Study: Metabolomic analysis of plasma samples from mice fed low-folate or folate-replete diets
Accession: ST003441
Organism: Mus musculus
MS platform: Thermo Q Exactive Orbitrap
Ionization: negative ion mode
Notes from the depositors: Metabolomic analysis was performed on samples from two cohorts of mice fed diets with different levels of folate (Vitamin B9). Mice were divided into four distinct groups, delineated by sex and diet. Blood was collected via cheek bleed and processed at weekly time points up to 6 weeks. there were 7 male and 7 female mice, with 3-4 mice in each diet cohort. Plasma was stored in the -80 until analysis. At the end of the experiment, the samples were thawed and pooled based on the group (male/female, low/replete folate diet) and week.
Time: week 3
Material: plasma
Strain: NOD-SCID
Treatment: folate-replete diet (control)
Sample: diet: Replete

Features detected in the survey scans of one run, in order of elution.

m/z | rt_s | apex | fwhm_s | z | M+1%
91.022 | 22 | 3.9e5 | 15 | - | -
79.957 | 22 | 3.9e4 | 22 | - | -
125.900 | 30 | 6.3e4 | 45 | - | -
80.965 | 34 | 2.3e5 | 16 | - | -
91.022 | 36 | 3.7e5 | 6 | - | -
91.022 | 42 | 3.9e5 | 11 | - | -
121.030 | 44 | 2.8e5 | 10 | - | -
106.041 | 48 | 7.3e4 | 56 | - | -
121.030 | 60 | 2.7e5 | 34 | - | -
125.900 | 60 | 6.7e4 | 12 | - | -
216.831 | 61 | 3.2e4 | 73 | - | -
80.965 | 67 | 2.2e5 | 9 | - | -
474.843 | 67 | 7.1e4 | 81 | - | -
125.900 | 78 | 6.7e4 | 23 | - | -
212.835 | 82 | 8.0e4 | 78 | - | -
205.833 | 83 | 5.7e4 | 41 | - | -
194.869 | 85 | 1.2e5 | 76 | - | -
214.833 | 87 | 8.3e4 | 79 | - | -
203.835 | 87 | 5.0e4 | 55 | - | -
196.867 | 88 | 1.1e5 | 78 | - | -
368.012 | 89 | 1.2e5 | 7 | - | -
169.834 | 89 | 4.9e4 | 11 | - | -
167.837 | 89 | 3.5e4 | 89 | - | -
366.015 | 90 | 3.5e5 | 7 | 2 | 28
367.013 | 90 | 2.7e5 | 8 | - | -
280.242 | 90 | 1.7e5 | 5 | - | -
365.016 | 90 | 1.5e5 | 8 | 2 | 34
907.538 | 90 | 7.9e4 | 7 | 1 | 59
923.510 | 90 | 6.0e4 | 7 | - | -
925.526 | 90 | 4.6e4 | 6 | - | -
81.046 | 90 | 4.2e4 | 87 | - | -
462.258 | 91 | 1.8e5 | 8 | 2 | 50
669.076 | 91 | 1.7e5 | 9 | - | -
298.083 | 91 | 1.6e5 | 9 | - | -
671.073 | 91 | 1.2e5 | 9 | - | -
667.079 | 91 | 8.5e4 | 7 | - | -
279.735 | 93 | 3.4e5 | 10 | - | -
745.509 | 93 | 2.3e5 | 14 | - | -
461.250 | 93 | 2.1e5 | 7 | 2 | 45
277.720 | 93 | 2.0e5 | 9 | - | -
668.285 | 93 | 1.2e5 | 7 | - | -
280.743 | 93 | 1.1e5 | 6 | - | -
535.474 | 93 | 1.1e5 | 8 | - | -
912.574 | 93 | 7.6e4 | 5 | - | -
913.586 | 93 | 7.3e4 | 6 | - | -
93.732 | 93 | 6.4e4 | 8 | - | -
616.465 | 94 | 3.2e5 | 9 | 1 | 25
909.555 | 94 | 3.0e5 | 21 | - | -
561.491 | 94 | 2.9e5 | 17 | - | -
618.481 | 94 | 2.9e5 | 13 | 1 | 44
533.458 | 94 | 2.7e5 | 10 | 1 | 39
98.510 | 94 | 2.6e5 | 21 | - | -
264.210 | 94 | 2.5e5 | 10 | - | -
456.275 | 94 | 2.5e5 | 8 | - | -
773.540 | 94 | 2.5e5 | 15 | - | -
890.561 | 94 | 2.2e5 | 15 | 1 | 46
473.284 | 94 | 2.2e5 | 8 | 1 | 24
590.448 | 94 | 2.0e5 | 10 | - | -
901.370 | 94 | 1.4e5 | 8 | 1 | 53
885.590 | 94 | 1.2e5 | 10 | - | -
507.370 | 94 | 9.4e4 | 7 | - | -
162.983 | 94 | 8.9e4 | 5 | - | -
553.427 | 94 | 8.7e4 | 7 | - | -
72.703 | 94 | 8.7e4 | 9 | - | -
96.399 | 94 | 8.4e4 | 6 | - | -
602.448 | 94 | 7.5e4 | 6 | - | -
341.005 | 94 | 7.4e4 | 5 | - | -
297.093 | 94 | 7.0e4 | 7 | - | -
531.214 | 94 | 6.8e4 | 7 | - | -
105.043 | 94 | 5.9e4 | 5 | - | -
303.697 | 94 | 5.4e4 | 5 | - | -
628.506 | 94 | 5.3e4 | 6 | - | -
483.301 | 94 | 5.2e4 | 5 | - | -
328.286 | 95 | 3.7e5 | 9 | - | -
434.310 | 95 | 3.6e5 | 8 | - | -
764.529 | 95 | 2.8e5 | 23 | - | -
529.427 | 95 | 2.6e5 | 17 | - | -
577.486 | 95 | 2.4e5 | 15 | 1 | 37
841.551 | 95 | 2.1e5 | 23 | - | -
286.223 | 95 | 2.0e5 | 16 | - | -
266.226 | 95 | 2.0e5 | 12 | 2 | 52
604.463 | 95 | 1.9e5 | 8 | 1 | 28
771.524 | 95 | 1.4e5 | 9 | 1 | 70
697.295 | 95 | 1.2e5 | 5 | - | -
93.844 | 95 | 1.2e5 | 10 | - | -
527.411 | 95 | 1.2e5 | 6 | - | -
856.576 | 95 | 1.2e5 | 6 | - | -
871.541 | 95 | 1.1e5 | 7 | - | -
96.735 | 95 | 1.0e5 | 8 | - | -
296.260 | 95 | 9.3e4 | 7 | - | -
529.218 | 95 | 8.8e4 | 8 | - | -
576.474 | 95 | 8.6e4 | 6 | - | -
748.531 | 95 | 8.2e4 | 6 | - | -
223.799 | 95 | 8.2e4 | 7 | - | -
449.250 | 95 | 5.1e4 | 6 | - | -
864.545 | 96 | 2.1e5 | 20 | 1 | 48
365.344 | 96 | 2.1e5 | 14 | - | -
531.443 | 96 | 1.8e5 | 10 | - | -
395.249 | 96 | 1.8e5 | 10 | - | -
588.469 | 96 | 1.3e5 | 10 | - | -
367.359 | 96 | 1.2e5 | 6 | - | -
326.271 | 96 | 1.1e5 | 6 | - | -
929.364 | 96 | 1.1e5 | 6 | - | -
836.549 | 96 | 1.1e5 | 7 | - | -
263.202 | 96 | 1.1e5 | 10 | - | -
250.194 | 97 | 3.9e5 | 21 | 2 | 38
337.312 | 97 | 3.3e5 | 14 | - | -
287.231 | 97 | 2.9e5 | 16 | - | -
125.900 | 97 | 2.9e5 | 14 | - | -
288.239 | 97 | 2.6e5 | 10 | - | -
774.547 | 97 | 2.5e5 | 22 | - | -
792.545 | 97 | 2.5e5 | 7 | - | -
93.621 | 97 | 2.4e5 | 20 | - | -
746.516 | 97 | 2.3e5 | 21 | - | -
574.454 | 97 | 2.2e5 | 12 | - | -
94.068 | 97 | 2.1e5 | 9 | - | -
351.221 | 97 | 2.0e5 | 25 | - | -
502.399 | 97 | 1.7e5 | 14 | - | -
719.469 | 97 | 1.6e5 | 10 | - | -
381.233 | 97 | 1.5e5 | 10 | - | -
98.396 | 97 | 1.5e5 | 9 | - | -
740.527 | 97 | 1.4e5 | 10 | - | -
736.524 | 97 | 1.3e5 | 12 | - | -
98.508 | 97 | 9.8e4 | 12 | - | -
276.210 | 97 | 9.2e4 | 8 | - | -
91.064 | 97 | 7.9e4 | 9 | - | -
93.956 | 97 | 7.8e4 | 9 | - | -
96.511 | 97 | 7.6e4 | 7 | - | -
224.179 | 98 | 3.8e5 | 14 | - | -
698.490 | 98 | 3.7e5 | 13 | - | -
738.511 | 98 | 3.4e5 | 18 | - | -
307.195 | 98 | 3.3e5 | 18 | - | -
475.380 | 98 | 3.0e5 | 17 | - | -
756.560 | 98 | 2.9e5 | 18 | 1 | 59
833.523 | 98 | 2.8e5 | 23 | - | -
337.206 | 98 | 2.8e5 | 10 | - | -
910.559 | 98 | 2.6e5 | 15 | - | -
725.515 | 98 | 2.5e5 | 22 | - | -
165.041 | 98 | 2.5e5 | 9 | - | -
767.548 | 98 | 2.2e5 | 22 | - | -
96.287 | 98 | 2.0e5 | 18 | - | -
722.517 | 98 | 2.0e5 | 7 | - | -
714.512 | 98 | 2.0e5 | 6 | - | -
695.470 | 98 | 1.9e5 | 12 | - | -
258.191 | 98 | 1.9e5 | 6 | - | -
432.222 | 98 | 1.8e5 | 25 | - | -
521.421 | 98 | 1.7e5 | 8 | - | -
339.328 | 98 | 1.7e5 | 10 | - | -
93.845 | 98 | 1.7e5 | 14 | - | -
505.427 | 98 | 1.7e5 | 9 | - | -
741.531 | 98 | 1.4e5 | 12 | - | -
472.352 | 98 | 1.2e5 | 8 | - | -
93.732 | 98 | 1.2e5 | 7 | - | -
96.847 | 98 | 7.5e4 | 9 | - | -
499.380 | 100 | 3.7e5 | 16 | - | -
575.471 | 100 | 3.0e5 | 15 | - | -
281.133 | 100 | 2.8e5 | 15 | - | -
281.126 | 100 | 2.6e5 | 5 | - | -
721.484 | 100 | 2.1e5 | 21 | 1 | 74
571.168 | 100 | 2.0e5 | 15 | - | -
421.228 | 100 | 1.7e5 | 9 | - | -
297.281 | 101 | 3.5e5 | 16 | - | -
832.576 | 101 | 2.8e5 | 14 | - | -
388.156 | 101 | 2.7e5 | 17 | - | -
503.411 | 101 | 2.5e5 | 20 | - | -
279.112 | 101 | 2.5e5 | 6 | - | -
790.543 | 101 | 2.3e5 | 17 | - | -
91.065 | 101 | 2.3e5 | 21 | - | -
723.497 | 101 | 2.1e5 | 14 | - | -
308.297 | 101 | 2.1e5 | 21 | - | -
357.281 | 101 | 2.0e5 | 11 | - | -
236.681 | 101 | 1.8e5 | 8 | - | -
255.127 | 101 | 1.5e5 | 5 | - | -
96.735 | 101 | 1.4e5 | 23 | - | -
353.201 | 101 | 1.3e5 | 9 | - | -
509.290 | 101 | 1.3e5 | 11 | - | -
776.563 | 101 | 1.3e5 | 7 | - | -
849.608 | 102 | 3.6e5 | 21 | - | -
699.500 | 102 | 3.1e5 | 31 | 1 | 45
390.241 | 102 | 2.6e5 | 15 | - | -
94.069 | 102 | 2.6e5 | 17 | - | -
421.333 | 102 | 2.4e5 | 18 | - | -
881.525 | 102 | 2.4e5 | 15 | 1 | 47
417.338 | 102 | 2.1e5 | 22 | - | -
223.673 | 102 | 1.7e5 | 17 | - | -
323.190 | 102 | 1.7e5 | 14 | - | -
93.619 | 102 | 9.8e4 | 13 | - | -
237.186 | 103 | 3.4e5 | 14 | - | -
70.314 | 103 | 2.8e5 | 14 | - | -
519.406 | 103 | 2.7e5 | 18 | - | -
726.518 | 103 | 2.6e5 | 18 | - | -
897.607 | 103 | 2.6e5 | 7 | - | -
196.985 | 103 | 2.5e5 | 13 | - | -
477.396 | 103 | 2.3e5 | 15 | - | -
259.200 | 103 | 2.3e5 | 21 | - | -
474.368 | 103 | 2.2e5 | 20 | - | -
499.310 | 103 | 2.2e5 | 17 | - | -
253.323 | 103 | 2.1e5 | 8 | - | -
573.455 | 103 | 2.0e5 | 16 | - | -
415.286 | 103 | 1.9e5 | 14 | - | -
